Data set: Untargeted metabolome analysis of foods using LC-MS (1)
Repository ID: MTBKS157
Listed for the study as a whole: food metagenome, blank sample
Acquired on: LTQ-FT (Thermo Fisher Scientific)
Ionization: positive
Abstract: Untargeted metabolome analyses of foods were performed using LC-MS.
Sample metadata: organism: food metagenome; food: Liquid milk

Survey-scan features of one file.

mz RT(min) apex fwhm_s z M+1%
1016.634 40.04 2.8e4 11 - -
1016.777 40.04 2.7e4 17 - -
1024.780 40.10 6.1e4 10 - -
1025.065 40.10 5.7e4 13 - -
896.935 40.10 3.5e4 10 - -
1025.352 40.10 3.1e4 11 - -
1092.038 40.10 2.7e4 8 - -
1195.411 40.13 8.2e4 11 3 158
1024.923 40.13 4.9e4 13 - -
1195.245 40.13 4.6e4 11 3 269
1025.212 40.13 3.9e4 11 - -
791.891 40.17 4.8e4 10 - -
792.141 40.17 4.7e4 13 - -
1050.684 40.20 3.7e5 11 3 232
901.159 40.20 2.6e5 11 - -
901.016 40.20 2.5e5 11 - -
900.873 40.20 2.3e5 13 1 7
1261.021 40.20 2.2e5 11 1 11
1261.221 40.20 2.1e5 11 - -
1260.821 40.20 1.9e5 11 1 26
901.303 40.20 1.5e5 11 - -
1261.423 40.20 1.2e5 11 - -
901.446 40.20 1.1e5 9 - -
788.514 40.20 1.1e5 13 - -
1050.518 40.20 9.5e4 11 - -
987.052 40.20 6.7e4 24 - -
901.589 40.20 6.0e4 11 - -
987.483 40.20 4.4e4 24 - -
1260.421 40.20 3.9e4 11 - -
908.718 40.20 2.9e4 7 - -
908.576 40.20 2.8e4 7 - -
1260.621 40.23 1.1e5 11 1 72
900.730 40.23 1.1e5 13 1 33
788.389 40.23 8.6e4 11 2 53
788.639 40.23 8.6e4 15 - -
987.196 40.23 6.6e4 26 - -
788.264 40.23 5.8e4 11 2 115
900.587 40.23 4.6e4 11 - -
613.797 40.23 3.1e4 19 - -
690.520 40.23 3.0e4 17 - -
